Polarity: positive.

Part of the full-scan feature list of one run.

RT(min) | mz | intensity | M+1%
0.36 | 158.961 | 6.5e1 | -
0.70 | 182.959 | 3.5e2 | -
0.70 | 111.008 | 2.5e2 | -
0.70 | 640.866 | 2.0e2 | -
0.70 | 638.863 | 1.6e2 | -
0.70 | 382.922 | 1.5e2 | -
0.70 | 413.876 | 1.4e2 | -
0.70 | 669.825 | 1.1e2 | -
0.70 | 299.898 | 9.1e1 | -
0.70 | 410.913 | 7.9e1 | -
0.70 | 201.972 | 7.7e1 | -
0.71 | 223.984 | 3.8e2 | -
0.71 | 200.969 | 2.5e2 | -
0.71 | 213.912 | 2.4e2 | -
0.71 | 112.005 | 2.3e2 | -
0.71 | 639.867 | 1.4e2 | -
0.71 | 225.983 | 1.3e2 | -
0.71 | 268.945 | 1.3e2 | -
0.71 | 670.821 | 1.1e2 | -
0.71 | 151.034 | 1.1e2 | -
0.71 | 642.860 | 1.1e2 | -
0.71 | 671.817 | 1.1e2 | -
0.71 | 112.967 | 8.3e1 | -
0.71 | 415.872 | 7.1e1 | -
0.71 | 129.035 | 6.8e1 | -
0.71 | 270.945 | 6.8e1 | -
0.72 | 140.959 | 2.3e2 | -
0.72 | 254.938 | 1.8e2 | -
0.72 | 114.986 | 1.4e2 | -
0.72 | 128.018 | 1.3e2 | -
0.72 | 383.921 | 8.3e1 | -
0.72 | 214.910 | 7.7e1 | -
0.72 | 202.966 | 7.6e1 | -
0.77 | 526.746 | 3.5e2 | -
0.77 | 442.785 | 2.9e2 | -
0.77 | 694.667 | 1.4e2 | -
0.77 | 946.538 | 1.2e2 | -
0.78 | 274.869 | 2.4e2 | -
0.78 | 528.742 | 1.8e2 | -
0.78 | 628.678 | 1.6e2 | -
0.78 | 948.537 | 1.1e2 | -
0.78 | 1130.437 | 1.0e2 | -
0.78 | 190.909 | 1.0e2 | -
0.78 | 358.827 | 8.9e1 | -
0.78 | 1123.441 | 6.3e1 | -
0.79 | 290.838 | 3.2e3 | -
0.79 | 458.757 | 1.2e3 | -
0.79 | 292.840 | 1.1e3 | 4
0.79 | 544.715 | 7.4e2 | 9
0.79 | 460.756 | 5.2e2 | -
0.79 | 716.597 | 2.7e2 | -
0.79 | 626.677 | 2.4e2 | -
0.79 | 710.635 | 2.3e2 | -
0.79 | 878.556 | 1.8e2 | -
0.79 | 962.513 | 1.7e2 | -
0.79 | 712.637 | 1.6e2 | -
0.79 | 966.513 | 9.6e1 | -
0.79 | 954.504 | 9.2e1 | -
0.79 | 1049.470 | 7.7e1 | -
0.79 | 1204.383 | 7.3e1 | -
0.79 | 1218.388 | 7.0e1 | -
0.79 | 1386.299 | 6.5e1 | -
0.79 | 798.588 | 6.2e1 | -
0.79 | 1286.372 | 6.1e1 | -
0.79 | 122.920 | 1.1e3 | -
0.79 | 208.882 | 5.7e2 | -
0.79 | 374.801 | 2.4e2 | -
0.79 | 124.923 | 2.1e2 | -
0.79 | 207.890 | 8.1e1 | -
0.79 | 1175.410 | 6.3e1 | -
0.82 | 185.029 | 9.3e2 | -
0.82 | 175.116 | 2.7e2 | -
0.82 | 222.025 | 1.9e2 | -
0.83 | 446.746 | 1.5e2 | -
0.83 | 184.069 | 1.3e2 | -
0.83 | 134.044 | 1.0e2 | -
0.83 | 105.109 | 6.6e1 | -
0.84 | 147.073 | 5.3e2 | -
0.85 | 258.106 | 1.5e2 | -
0.85 | 186.015 | 1.0e2 | -
0.85 | 298.988 | 6.4e1 | -
0.85 | 130.043 | 5.2e2 | -
0.85 | 104.068 | 1.8e2 | -
0.85 | 102.053 | 1.4e2 | -
0.87 | 215.015 | 1.2e2 | -
0.88 | 219.025 | 9.8e1 | -
0.89 | 455.105 | 3.6e2 | -
0.90 | 381.070 | 2.7e2 | -
0.91 | 138.051 | 3.1e2 | -
0.92 | 263.011 | 5.3e2 | -
0.92 | 116.066 | 3.6e2 | -
0.93 | 148.059 | 2.8e2 | -
0.93 | 1407.403 | 8.8e1 | -
0.93 | 666.154 | 7.0e1 | -
0.94 | 543.118 | 1.0e3 | 24
0.94 | 325.104 | 7.2e2 | 17
0.94 | 343.117 | 3.8e2 | -
0.94 | 705.166 | 2.7e2 | -
0.94 | 365.097 | 2.7e2 | -
0.94 | 289.087 | 1.5e2 | -
0.94 | 685.226 | 1.5e2 | -
0.94 | 361.128 | 1.4e2 | -
0.94 | 163.058 | 1.3e2 | -
0.94 | 867.227 | 1.1e2 | -
0.94 | 109.027 | 6.1e1 | -
0.95 | 127.036 | 3.4e2 | -
0.95 | 276.114 | 3.0e2 | -
0.95 | 145.047 | 2.4e2 | -
0.95 | 490.170 | 1.8e2 | -
0.95 | 123.053 | 1.1e2 | -
0.95 | 271.078 | 7.2e1 | -
0.95 | 261.032 | 7.2e1 | -
0.95 | 541.118 | 6.9e1 | 52
0.95 | 279.047 | 6.5e1 | -
0.96 | 348.062 | 7.1e2 | -
0.96 | 1065.292 | 1.3e2 | 41
0.96 | 277.102 | 1.1e2 | -
0.96 | 484.108 | 1.1e2 | -
0.96 | 541.129 | 8.6e1 | 53
0.96 | 576.084 | 8.0e1 | -
0.96 | 883.233 | 7.0e1 | -
0.96 | 382.073 | 7.1e2 | -
0.96 | 383.072 | 5.0e2 | 17
0.96 | 723.176 | 3.2e2 | 29
0.96 | 738.132 | 1.5e2 | 71
0.96 | 396.029 | 8.6e1 | 38
0.97 | 130.049 | 8.0e1 | -
1.00 | 516.993 | 7.9e1 | -
1.01 | 460.193 | 8.9e1 | -
1.01 | 118.084 | 8.8e1 | -
1.12 | 277.968 | 7.0e1 | -
1.29 | 118.083 | 1.4e2 | 10
1.30 | 348.059 | 9.3e2 | 16
1.30 | 484.107 | 1.6e2 | -
1.30 | 277.027 | 1.0e2 | -
1.30 | 146.089 | 7.7e1 | -
1.30 | 364.059 | 6.8e1 | -
1.36 | 185.005 | 6.0e1 | -
1.42 | 150.056 | 1.1e2 | 15
1.43 | 133.031 | 8.1e1 | -
1.48 | 169.010 | 2.5e2 | -
1.48 | 242.987 | 1.4e2 | -
1.48 | 462.975 | 8.2e1 | 27
1.48 | 113.021 | 7.5e1 | -
1.48 | 449.967 | 7.1e1 | -
1.48 | 125.022 | 6.7e1 | -
1.50 | 337.083 | 1.6e2 | -
1.50 | 322.076 | 8.8e1 | -
1.51 | 393.973 | 3.2e2 | -
1.51 | 437.963 | 2.7e2 | -
1.51 | 129.015 | 2.6e2 | -
1.51 | 438.972 | 2.6e2 | 24
1.51 | 139.000 | 2.3e2 | -
1.51 | 215.016 | 6.5e1 | -
1.51 | 111.007 | 8.0e1 | -
1.60 | 130.048 | 6.1e1 | -
1.71 | 123.041 | 2.3e2 | -
1.71 | 165.051 | 2.2e2 | 13
1.72 | 141.958 | 6.2e1 | -
1.82 | 322.078 | 2.2e2 | 33
1.83 | 332.127 | 2.2e2 | -
1.84 | 113.032 | 6.6e1 | -
1.89 | 182.075 | 4.6e2 | -
1.89 | 165.049 | 3.2e2 | -
1.89 | 136.072 | 1.7e2 | -
1.89 | 307.576 | 1.4e2 | -
1.89 | 484.105 | 1.4e2 | -
1.89 | 308.078 | 1.2e2 | -
1.89 | 147.042 | 7.4e1 | -
1.89 | 613.143 | 2.6e2 | 39
1.89 | 346.049 | 1.2e2 | 17
1.89 | 407.992 | 9.1e1 | -
1.89 | 355.070 | 7.9e1 | 21
1.89 | 183.082 | 7.7e1 | -
1.89 | 289.970 | 7.3e1 | -
1.89 | 123.045 | 6.3e1 | -
1.89 | 130.049 | 6.1e1 | -
1.90 | 101.021 | 1.5e2 | -
1.93 | 170.041 | 7.2e1 | -
1.96 | 132.098 | 2.7e2 | 10
1.96 | 348.062 | 2.1e2 | -
1.99 | 269.104 | 2.6e2 | -
1.99 | 136.058 | 2.6e2 | 11
2.05 | 152.055 | 7.3e1 | -
2.06 | 132.098 | 3.3e2 | -
2.11 | 346.110 | 6.7e1 | -
2.16 | 158.958 | 7.1e1 | -
2.41 | 158.959 | 8.1e1 | -
2.55 | 166.080 | 5.1e2 | -
2.55 | 120.078 | 4.2e2 | 11
2.56 | 167.087 | 8.6e1 | -
2.66 | 384.109 | 9.0e1 | -
2.71 | 220.114 | 2.3e2 | -
2.74 | 219.131 | 9.2e1 | -
2.79 | 219.046 | 1.0e2 | -
2.94 | 474.164 | 2.9e2 | 22
3.07 | 501.112 | 9.9e1 | -
3.21 | 188.065 | 3.7e2 | -
3.21 | 205.093 | 1.4e2 | -
3.27 | 561.228 | 1.2e2 | -
